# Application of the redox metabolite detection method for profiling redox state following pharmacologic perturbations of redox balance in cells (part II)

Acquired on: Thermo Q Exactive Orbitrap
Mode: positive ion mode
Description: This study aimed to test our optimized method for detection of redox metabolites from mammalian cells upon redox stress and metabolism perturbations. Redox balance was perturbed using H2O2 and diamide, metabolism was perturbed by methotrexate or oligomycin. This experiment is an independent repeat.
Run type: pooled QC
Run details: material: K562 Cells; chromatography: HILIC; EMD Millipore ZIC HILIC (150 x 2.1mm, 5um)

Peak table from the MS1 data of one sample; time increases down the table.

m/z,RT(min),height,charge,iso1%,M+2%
127.039,8.44,3.3e5,-,-,-
156.029,8.44,3.2e5,-,-,-
285.046,8.44,3.1e5,-,-,-
709.071,8.44,3.0e5,-,-,-
205.118,8.44,3.0e5,-,-,-
167.034,8.44,2.8e5,-,-,-
177.043,8.44,2.8e5,-,-,-
88.076,8.44,2.8e5,-,-,-
179.040,8.44,2.8e5,-,-,-
148.060,8.44,2.8e5,-,-,-
146.081,8.44,2.8e5,-,-,-
144.029,8.44,2.5e5,-,-,-
163.060,8.44,2.4e5,-,-,-
342.043,8.44,2.4e5,-,-,-
446.053,8.44,2.4e5,-,-,-
444.056,8.44,2.2e5,-,-,-
187.107,8.44,2.1e5,-,-,-
384.950,8.44,2.1e5,-,-,-
196.073,8.44,2.0e5,-,-,-
337.160,8.44,1.8e5,-,-,-
286.149,8.44,1.8e5,-,-,-
178.071,8.44,1.7e5,-,-,-
144.065,8.44,1.5e5,-,-,-
448.049,8.44,1.4e5,-,-,-
501.053,8.44,1.4e5,-,-,-
719.056,8.44,1.4e5,-,-,-
152.983,8.44,1.2e5,-,-,-
97.028,8.44,1.0e5,-,-,-
193.133,8.44,1.0e5,-,-,-
393.050,8.44,9.0e4,-,-,-
191.066,8.44,8.8e4,-,-,-
383.217,8.44,8.3e4,-,-,-
231.097,8.44,8.1e4,-,-,-
115.957,8.44,8.0e4,-,-,-
278.202,8.44,7.6e4,-,-,-
154.086,8.44,7.5e4,-,-,-
360.139,8.44,7.4e4,-,-,-
155.106,8.44,6.7e4,-,-,-
168.069,8.44,6.2e4,-,-,-
265.179,8.44,5.6e4,-,-,-
156.984,8.44,5.5e4,-,-,-
82.945,8.44,4.8e4,-,-,-
193.158,8.44,4.7e4,-,-,-
212.084,8.48,2.7e5,-,-,-
401.213,8.48,2.1e5,-,-,-
80.948,8.48,2.0e5,-,-,-
191.102,8.48,1.9e5,-,-,-
219.097,8.48,1.6e5,-,-,-
497.059,8.48,1.0e5,-,-,-
230.113,8.48,5.4e4,-,-,-
198.112,8.48,4.4e4,-,-,-
212.106,8.52,2.3e5,-,-,-
257.153,8.52,1.9e5,-,-,-
513.125,8.52,9.4e4,-,-,-
209.153,8.52,5.7e4,-,-,-
298.096,8.52,5.1e4,-,-,-
202.068,8.55,2.5e5,-,-,-
307.025,8.55,1.5e5,-,-,-
251.185,8.55,7.8e4,-,-,-
488.357,8.55,5.6e4,-,-,-
219.026,8.59,4.3e5,-,-,-
375.198,8.59,3.0e5,-,-,-
261.120,8.59,2.3e5,-,-,-
164.029,8.59,2.2e5,-,-,-
390.105,8.59,2.1e5,-,-,-
221.063,8.59,2.0e5,-,-,-
89.107,8.59,1.9e5,-,-,-
292.102,8.59,1.8e5,-,-,-
399.144,8.59,1.2e5,-,-,-
405.188,8.59,1.2e5,-,-,-
386.145,8.59,1.1e5,-,-,-
248.016,8.59,1.0e5,-,-,-
162.998,8.59,8.0e4,-,-,-
310.112,8.62,3.8e5,-,-,-
115.123,8.62,7.3e4,-,-,-
157.074,8.66,3.9e5,-,-,-
125.076,8.66,3.4e5,-,-,-
138.066,8.66,3.3e5,-,-,-
203.223,8.66,2.8e5,-,-,-
111.074,8.66,1.4e5,-,-,-
537.166,8.66,1.4e5,-,-,-
446.158,8.70,3.0e5,-,-,-
221.018,8.70,2.5e5,-,-,-
377.049,8.70,2.0e5,-,-,-
950.929,8.73,4.4e5,-,-,-
290.134,8.73,2.5e5,-,-,-
98.984,8.73,1.8e5,-,-,-
132.055,8.77,4.6e5,-,-,-
282.096,8.77,3.4e5,-,-,-
338.049,8.77,3.2e5,-,-,-
87.055,8.77,3.1e5,-,-,-
131.870,8.80,4.8e5,-,-,-
132.285,8.80,4.1e5,-,-,-
249.155,8.80,3.6e5,-,-,-
115.069,8.80,3.5e5,-,-,-
264.142,8.80,2.9e5,-,-,-
343.153,8.80,2.0e5,-,-,-
91.771,8.80,1.7e5,-,-,-
951.040,8.84,2.8e5,-,-,-
468.140,8.84,2.3e5,-,-,-
